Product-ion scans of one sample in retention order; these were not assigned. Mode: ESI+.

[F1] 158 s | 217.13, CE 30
[58.24, 94]
[61.18, 96]
[62.97, 88]
[65.40, 94]
[77.26, 86]
[78.32, 91]
[104.03, 91]
[113.13, 94]
[199.81, 100]

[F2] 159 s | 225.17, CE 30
[53.37, 13]
[55.89, 12]
[62.96, 16]
[63.01, 14]
[63.05, 13]
[65.50, 13]
[65.60, 15]
[65.60, 13]
[67.56, 13]
[68.31, 13]
[70.90, 13]
[73.82, 13]
[74.10, 12]
[75.92, 15]
[77.49, 17]
[88.73, 13]
[89.12, 15]
[91.06, 13]
[97.88, 12]
[132.13, 14]
[216.48, 14]
[221.06, 100]

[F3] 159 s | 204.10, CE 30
[50.62, 92]
[52.97, 75]
[54.85, 86]
[59.36, 86]
[62.79, 92]
[65.29, 70]
[65.45, 90]
[67.97, 87]
[77.08, 89]
[77.13, 100]
[86.64, 83]
[102.14, 77]
[108.51, 87]
[117.82, 87]
[124.18, 82]
[146.85, 80]
[160.30, 82]
[176.19, 94]
[185.31, 89]

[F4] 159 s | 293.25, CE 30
[53.07, 75]
[57.23, 72]
[58.95, 68]
[60.97, 78]
[68.58, 80]
[71.55, 85]
[72.67, 74]
[76.65, 75]
[82.49, 74]
[89.80, 93]
[90.75, 77]
[90.81, 80]
[98.62, 77]
[116.52, 81]
[123.56, 84]
[171.59, 83]
[196.61, 90]
[200.91, 80]
[223.40, 100]
[225.07, 85]
[242.54, 88]

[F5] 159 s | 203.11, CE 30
[51.07, 76]
[58.81, 78]
[62.63, 69]
[63.84, 93]
[65.43, 70]
[68.07, 81]
[69.15, 79]
[71.04, 80]
[73.75, 71]
[74.03, 74]
[77.24, 100]
[80.22, 70]
[81.89, 74]
[92.86, 79]
[94.71, 78]
[97.97, 99]
[120.40, 73]
[129.81, 92]
[168.41, 68]
[174.36, 82]

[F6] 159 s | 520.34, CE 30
[51.53, 15]
[56.23, 14]
[63.03, 18]
[68.19, 16]
[68.31, 15]
[69.67, 18]
[92.29, 16]
[102.43, 15]
[111.38, 18]
[137.16, 16]
[173.58, 16]
[220.85, 35]
[220.87, 100]
[298.46, 18]
[301.49, 49]
[364.23, 19]
[403.05, 19]
[501.49, 20]
[504.93, 18]

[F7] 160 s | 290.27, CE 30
[54.81, 40]
[55.72, 51]
[62.00, 52]
[62.81, 52]
[65.37, 48]
[76.22, 50]
[93.03, 47]
[96.19, 53]
[216.89, 54]
[224.86, 82]
[224.87, 100]
[227.12, 52]
[277.82, 47]
[283.15, 44]

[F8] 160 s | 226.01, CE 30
[58.00, 87]
[135.29, 92]
[136.96, 86]
[142.31, 94]
[191.26, 86]
[216.65, 86]
[221.15, 100]

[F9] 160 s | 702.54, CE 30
[56.65, 44]
[58.68, 43]
[63.39, 56]
[63.42, 56]
[69.47, 45]
[71.50, 51]
[72.12, 45]
[75.01, 50]
[110.39, 43]
[125.14, 45]
[132.04, 47]
[186.93, 57]
[190.90, 49]
[210.75, 49]
[227.77, 52]
[230.24, 51]
[269.99, 47]
[301.49, 100]
[377.49, 47]
[409.90, 49]
[660.54, 58]

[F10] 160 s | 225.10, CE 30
[51.38, 55]
[55.31, 49]
[58.64, 52]
[60.13, 48]
[60.36, 52]
[65.90, 51]
[65.92, 47]
[65.96, 49]
[68.65, 50]
[71.49, 51]
[81.11, 52]
[86.83, 50]
[89.81, 60]
[90.36, 51]
[107.67, 43]
[109.00, 67]
[115.06, 51]
[137.29, 48]
[160.38, 49]
[164.63, 49]
[198.73, 46]
[224.89, 100]

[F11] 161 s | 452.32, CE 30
[54.87, 46]
[60.74, 45]
[62.78, 40]
[64.94, 50]
[66.34, 48]
[100.37, 42]
[102.10, 49]
[108.39, 45]
[133.43, 41]
[148.26, 39]
[197.25, 50]
[225.59, 100]
[225.60, 50]
[241.26, 46]
[289.26, 47]
[414.93, 47]

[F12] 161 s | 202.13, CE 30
[53.65, 74]
[60.08, 72]
[60.27, 65]
[62.75, 63]
[63.53, 83]
[63.59, 70]
[65.34, 79]
[65.35, 60]
[65.38, 71]
[68.02, 82]
[70.88, 100]
[70.90, 74]
[77.27, 78]
[78.81, 73]
[80.59, 72]
[81.74, 79]
[95.87, 68]
[96.35, 75]
[98.21, 71]
[168.80, 70]
[173.89, 69]
[184.91, 77]

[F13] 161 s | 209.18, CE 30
[56.52, 68]
[57.20, 68]
[65.94, 84]
[65.96, 90]
[66.03, 90]
[69.62, 86]
[71.29, 79]
[74.55, 80]
[85.15, 100]
[93.21, 80]
[104.31, 92]
[140.95, 82]
[150.75, 89]
[154.87, 89]
[188.60, 76]
[189.29, 82]
[190.69, 85]
[200.89, 88]

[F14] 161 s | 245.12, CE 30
[53.60, 20]
[56.10, 14]
[60.97, 15]
[61.21, 17]
[62.26, 16]
[63.00, 16]
[65.49, 19]
[74.20, 19]
[92.30, 19]
[103.33, 16]
[104.57, 16]
[105.07, 15]
[123.64, 16]
[125.54, 14]
[126.54, 15]
[132.01, 15]
[135.92, 15]
[148.53, 14]
[180.73, 17]
[221.42, 100]
[236.40, 16]

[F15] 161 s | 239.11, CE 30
[56.45, 12]
[63.49, 13]
[75.60, 12]
[101.09, 12]
[101.46, 13]
[109.07, 11]
[126.71, 12]
[153.58, 14]
[180.05, 15]
[184.26, 12]
[220.67, 100]

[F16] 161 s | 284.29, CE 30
[51.20, 44]
[51.98, 40]
[58.21, 44]
[61.45, 48]
[66.77, 46]
[150.08, 50]
[224.72, 66]
[224.73, 100]

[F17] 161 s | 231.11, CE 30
[52.72, 39]
[54.00, 35]
[55.44, 31]
[57.25, 32]
[62.80, 45]
[62.82, 39]
[62.83, 44]
[63.49, 32]
[63.81, 46]
[65.22, 40]
[65.36, 37]
[65.41, 37]
[68.01, 35]
[68.05, 40]
[70.93, 43]
[71.02, 40]
[74.00, 39]
[78.16, 37]
[96.19, 35]
[97.89, 37]
[102.27, 33]
[128.27, 38]
[165.16, 38]
[177.80, 40]
[182.84, 38]
[214.85, 41]
[224.20, 100]
[226.12, 33]

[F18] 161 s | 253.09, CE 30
[52.37, 40]
[52.83, 48]
[62.82, 73]
[65.34, 66]
[65.37, 50]
[65.38, 57]
[66.97, 47]
[67.15, 48]
[68.03, 69]
[68.07, 54]
[70.89, 56]
[87.91, 43]
[100.40, 56]
[110.45, 48]
[127.29, 48]
[148.07, 55]
[225.29, 96]
[225.31, 100]

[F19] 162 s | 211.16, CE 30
[62.69, 81]
[67.95, 84]
[68.00, 93]
[68.01, 93]
[70.89, 83]
[79.82, 84]
[80.68, 92]
[83.65, 72]
[84.34, 80]
[89.09, 86]
[90.98, 70]
[92.80, 71]
[93.17, 75]
[96.87, 72]
[104.04, 87]
[114.26, 85]
[114.59, 79]
[121.66, 71]
[121.78, 76]
[133.76, 77]
[147.41, 100]
[147.53, 76]
[158.22, 88]
[165.89, 77]
[169.24, 79]
[204.06, 87]

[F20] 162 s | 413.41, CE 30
[64.98, 30]
[65.12, 32]
[65.92, 30]
[70.08, 26]
[74.63, 28]
[77.10, 30]
[80.06, 31]
[88.53, 28]
[135.47, 30]
[145.59, 26]
[204.31, 30]
[221.84, 30]
[221.85, 55]
[221.87, 100]
[225.07, 38]
[233.02, 30]
[261.37, 32]
[288.81, 27]
[289.62, 31]
[301.49, 51]
[407.98, 32]

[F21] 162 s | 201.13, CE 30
[59.11, 88]
[62.80, 97]
[62.82, 86]
[65.33, 90]
[65.35, 97]
[65.36, 96]
[65.37, 96]
[68.03, 100]
[68.07, 94]
[72.36, 87]
[77.18, 87]
[78.25, 94]
[80.46, 96]
[99.55, 87]
[109.50, 89]
[111.12, 85]
[118.14, 98]
[129.35, 95]
[154.29, 84]
[174.60, 90]

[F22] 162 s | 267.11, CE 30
[53.95, 27]
[55.83, 39]
[60.64, 32]
[61.11, 29]
[62.32, 32]
[62.71, 30]
[65.38, 32]
[66.84, 30]
[68.03, 43]
[73.89, 35]
[77.01, 35]
[84.43, 33]
[88.37, 33]
[96.89, 31]
[97.45, 31]
[109.99, 29]
[111.62, 29]
[162.34, 33]
[185.19, 36]
[186.09, 35]
[197.69, 29]
[223.81, 100]

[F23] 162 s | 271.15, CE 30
[53.11, 41]
[55.98, 43]
[62.81, 63]
[64.88, 50]
[65.19, 45]
[68.07, 62]
[77.16, 47]
[80.07, 41]
[80.62, 43]
[100.56, 46]
[107.27, 42]
[110.63, 47]
[165.12, 48]
[178.90, 44]
[179.32, 57]
[218.86, 48]
[223.04, 100]
[223.05, 69]

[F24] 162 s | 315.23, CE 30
[51.89, 32]
[55.05, 33]
[65.86, 35]
[68.66, 33]
[74.63, 33]
[77.71, 31]
[96.57, 36]
[105.11, 34]
[105.73, 38]
[106.81, 31]
[152.23, 34]
[176.11, 38]
[223.03, 100]
[304.55, 36]
[311.16, 36]

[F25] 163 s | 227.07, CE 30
[50.81, 69]
[56.42, 69]
[56.66, 67]
[57.63, 69]
[60.29, 72]
[61.12, 76]
[62.75, 68]
[65.34, 69]
[65.40, 76]
[67.95, 82]
[68.06, 72]
[91.56, 71]
[97.11, 66]
[135.62, 73]
[155.17, 79]
[170.41, 80]
[171.47, 100]
[192.76, 74]

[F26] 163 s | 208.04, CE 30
[56.10, 80]
[58.40, 85]
[61.38, 86]
[63.34, 83]
[65.36, 79]
[67.50, 90]
[68.70, 90]
[74.03, 100]
[103.16, 95]

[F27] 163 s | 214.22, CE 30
[60.73, 81]
[60.86, 73]
[61.43, 75]
[65.48, 79]
[71.00, 70]
[73.77, 100]
[80.70, 85]
[84.56, 97]
[88.29, 69]
[88.72, 64]
[119.62, 91]
[125.69, 79]
[134.54, 88]
[142.09, 79]
[150.55, 84]
[151.54, 97]
[187.27, 83]

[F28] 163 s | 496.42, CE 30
[60.46, 24]
[60.47, 23]
[61.45, 22]
[62.86, 31]
[65.43, 24]
[68.04, 35]
[71.11, 26]
[77.20, 28]
[81.73, 27]
[84.49, 31]
[88.43, 26]
[97.66, 27]
[99.26, 27]
[102.95, 23]
[222.83, 100]
[409.72, 26]

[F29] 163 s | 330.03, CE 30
[59.07, 33]
[62.15, 36]
[65.86, 30]
[68.10, 38]
[69.35, 34]
[74.04, 35]
[82.27, 34]
[84.26, 32]
[84.38, 32]
[86.79, 32]
[113.59, 38]
[176.99, 39]
[186.16, 32]
[221.66, 34]
[222.55, 67]
[222.56, 100]
[309.01, 44]
[309.50, 36]
[310.99, 33]

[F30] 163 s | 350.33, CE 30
[56.09, 44]
[58.33, 49]
[62.76, 58]
[65.30, 49]
[65.58, 45]
[77.17, 56]
[83.90, 52]
[85.81, 47]
[98.65, 64]
[108.37, 48]
[126.01, 50]
[137.00, 50]
[145.04, 55]
[176.60, 63]
[191.33, 46]
[225.30, 100]
[261.32, 56]
[301.49, 93]

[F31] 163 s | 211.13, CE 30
[56.57, 78]
[56.60, 81]
[58.61, 70]
[60.88, 98]
[63.42, 100]
[63.85, 79]
[65.81, 89]
[68.54, 82]
[68.84, 97]
[70.55, 83]
[84.02, 78]
[100.46, 92]
[136.25, 77]
[139.81, 74]
[193.38, 85]

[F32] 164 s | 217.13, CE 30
[62.98, 81]
[65.40, 86]
[65.46, 83]
[71.01, 96]
[85.09, 83]
[86.60, 94]
[88.30, 89]
[120.07, 84]
[125.02, 91]
[146.70, 95]
[158.32, 86]
[169.84, 100]

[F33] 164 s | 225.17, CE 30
[51.96, 13]
[57.79, 13]
[62.96, 13]
[62.97, 11]
[62.97, 13]
[65.23, 14]
[65.52, 12]
[69.45, 16]
[71.06, 14]
[84.65, 15]
[102.10, 16]
[220.80, 100]

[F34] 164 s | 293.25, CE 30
[57.86, 45]
[62.81, 50]
[76.52, 51]
[78.65, 50]
[125.91, 47]
[175.61, 49]
[213.60, 50]
[225.52, 67]
[225.53, 100]
[232.46, 49]

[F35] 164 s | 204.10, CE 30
[51.81, 90]
[57.43, 69]
[57.59, 85]
[58.03, 79]
[60.28, 71]
[61.47, 72]
[62.15, 70]
[70.85, 76]
[72.78, 100]
[73.67, 79]
[77.15, 90]
[84.38, 69]
[90.40, 79]
[95.83, 89]
[107.33, 72]
[111.95, 81]
[112.98, 82]
[132.09, 77]
[144.76, 77]
[165.56, 80]

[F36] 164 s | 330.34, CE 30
[50.71, 34]
[50.76, 34]
[61.07, 31]
[61.83, 35]
[68.79, 42]
[76.15, 35]
[77.78, 30]
[104.79, 29]
[147.18, 31]
[169.72, 34]
[198.74, 34]
[222.81, 100]
[222.83, 39]
[301.48, 47]

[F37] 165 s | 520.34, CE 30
[53.64, 55]
[58.18, 56]
[61.52, 62]
[65.29, 63]
[65.31, 54]
[65.40, 53]
[65.43, 53]
[84.45, 53]
[88.08, 63]
[104.18, 59]
[148.83, 67]
[196.76, 72]
[197.13, 59]
[204.90, 59]
[225.55, 100]
[225.57, 65]
[231.89, 64]
[238.27, 68]
[262.10, 62]
[301.49, 69]

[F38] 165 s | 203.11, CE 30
[60.56, 73]
[62.76, 85]
[62.82, 72]
[68.01, 74]
[68.16, 100]
[79.25, 78]
[80.75, 87]
[81.08, 78]
[88.52, 81]
[91.61, 90]
[124.04, 78]
[168.75, 68]
[194.66, 79]

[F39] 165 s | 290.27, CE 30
[50.58, 23]
[52.90, 24]
[55.78, 20]
[62.80, 21]
[65.33, 21]
[66.96, 23]
[70.66, 23]
[70.96, 20]
[71.01, 22]
[77.09, 23]
[77.19, 20]
[77.21, 21]
[80.65, 22]
[85.49, 19]
[94.67, 19]
[104.00, 18]
[114.68, 22]
[136.43, 20]
[168.60, 20]
[179.47, 20]
[216.03, 21]
[222.37, 100]
[244.53, 22]

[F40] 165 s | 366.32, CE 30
[60.27, 37]
[62.72, 38]
[62.80, 39]
[67.90, 40]
[70.97, 44]
[86.79, 36]
[92.27, 41]
[110.51, 37]
[126.79, 39]
[127.58, 37]
[139.19, 33]
[188.16, 39]
[224.81, 100]
[250.30, 38]
[262.23, 38]

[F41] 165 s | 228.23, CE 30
[50.93, 66]
[53.21, 61]
[55.14, 71]
[58.70, 65]
[58.72, 59]
[60.06, 58]
[60.71, 64]
[65.13, 70]
[68.64, 56]
[68.70, 63]
[83.20, 58]
[85.32, 68]
[97.59, 65]
[121.85, 63]
[159.45, 71]
[197.70, 74]
[224.79, 100]
[224.80, 66]

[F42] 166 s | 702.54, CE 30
[50.07, 41]
[50.42, 32]
[51.07, 31]
[53.18, 29]
[54.10, 29]
[64.86, 33]
[67.56, 42]
[67.57, 44]
[67.90, 34]
[70.39, 33]
[72.30, 34]
[73.46, 34]
[83.70, 31]
[83.82, 36]
[105.48, 34]
[118.39, 38]
[148.35, 34]
[163.82, 30]
[224.89, 100]
[301.50, 39]
[334.46, 37]
[371.71, 40]
[473.22, 45]
[513.71, 38]
[654.59, 35]

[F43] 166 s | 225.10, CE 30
[63.08, 54]
[65.18, 47]
[68.43, 50]
[83.66, 51]
[87.43, 49]
[91.07, 50]
[95.84, 51]
[118.42, 46]
[172.17, 45]
[200.54, 51]
[224.87, 54]
[224.89, 100]
[225.06, 58]

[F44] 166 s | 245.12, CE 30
[50.93, 20]
[55.59, 19]
[62.84, 22]
[62.88, 23]
[62.89, 22]
[62.90, 19]
[65.38, 33]
[75.30, 23]
[82.09, 23]
[184.15, 26]
[213.52, 24]
[221.53, 49]
[221.54, 100]
[222.14, 26]

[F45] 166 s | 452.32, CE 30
[51.33, 49]
[52.76, 50]
[53.90, 43]
[54.15, 47]
[55.72, 48]
[55.80, 44]
[55.95, 48]
[58.23, 45]
[62.74, 49]
[62.75, 44]
[65.35, 51]
[67.43, 50]
[67.99, 46]
[68.01, 58]
[111.78, 54]
[111.96, 56]
[150.69, 45]
[152.04, 44]
[165.66, 43]
[202.59, 50]
[218.41, 44]
[225.59, 100]
[225.81, 46]
[307.29, 44]
[345.11, 43]
[383.25, 52]
[384.12, 43]
[436.02, 60]

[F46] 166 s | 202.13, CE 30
[55.10, 71]
[60.97, 79]
[63.31, 74]
[64.16, 100]
[65.34, 62]
[65.36, 77]
[68.06, 83]
[70.89, 86]
[70.92, 83]
[76.74, 67]
[80.82, 68]
[90.77, 71]
[128.07, 65]
[150.43, 88]
[170.48, 78]

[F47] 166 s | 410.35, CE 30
[51.24, 26]
[52.53, 27]
[52.80, 19]
[57.66, 26]
[63.50, 20]
[73.77, 26]
[74.97, 22]
[91.84, 22]
[92.32, 21]
[114.53, 21]
[115.70, 22]
[126.18, 21]
[136.70, 25]
[143.19, 21]
[166.28, 21]
[220.54, 22]
[221.88, 27]
[221.89, 100]
[299.72, 22]
[301.49, 35]
[326.04, 23]
[339.68, 23]
[406.44, 25]

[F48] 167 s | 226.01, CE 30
[50.13, 71]
[60.52, 76]
[62.66, 85]
[66.51, 90]
[77.07, 92]
[80.55, 100]
[80.79, 83]
[174.09, 92]
[178.08, 76]
[193.23, 88]

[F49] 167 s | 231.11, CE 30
[55.25, 14]
[58.00, 15]
[58.91, 16]
[65.35, 15]
[65.88, 14]
[65.89, 13]
[71.04, 21]
[73.70, 15]
[74.09, 19]
[84.59, 15]
[96.15, 18]
[108.84, 18]
[112.36, 16]
[123.04, 18]
[145.92, 17]
[178.49, 16]
[204.17, 15]
[221.65, 100]

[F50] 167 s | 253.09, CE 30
[53.30, 49]
[61.20, 48]
[62.53, 48]
[66.76, 47]
[75.66, 49]
[77.20, 52]
[80.52, 50]
[89.75, 59]
[144.54, 53]
[172.48, 57]
[182.37, 51]
[186.03, 59]
[195.88, 51]
[198.73, 47]
[225.30, 100]
[225.31, 70]

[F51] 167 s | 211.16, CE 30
[56.06, 97]
[57.86, 85]
[65.35, 87]
[65.36, 84]
[68.12, 86]
[70.91, 88]
[77.21, 90]
[80.75, 100]
[98.27, 83]
[99.76, 96]
[100.91, 90]
[118.27, 81]
[146.52, 95]
[175.76, 91]
[189.31, 98]
[208.65, 93]

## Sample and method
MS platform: Thermo Q Exactive HF-X Orbitrap
Study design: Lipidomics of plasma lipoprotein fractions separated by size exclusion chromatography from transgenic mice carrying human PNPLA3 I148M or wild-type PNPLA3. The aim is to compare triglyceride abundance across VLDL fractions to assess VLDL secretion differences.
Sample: method: reversed phase C30, polarity switching; run type: pooled QC; material: Blood (plasma); sample source: Plasma VLDL Fraction; sec fraction: QC Pool
Data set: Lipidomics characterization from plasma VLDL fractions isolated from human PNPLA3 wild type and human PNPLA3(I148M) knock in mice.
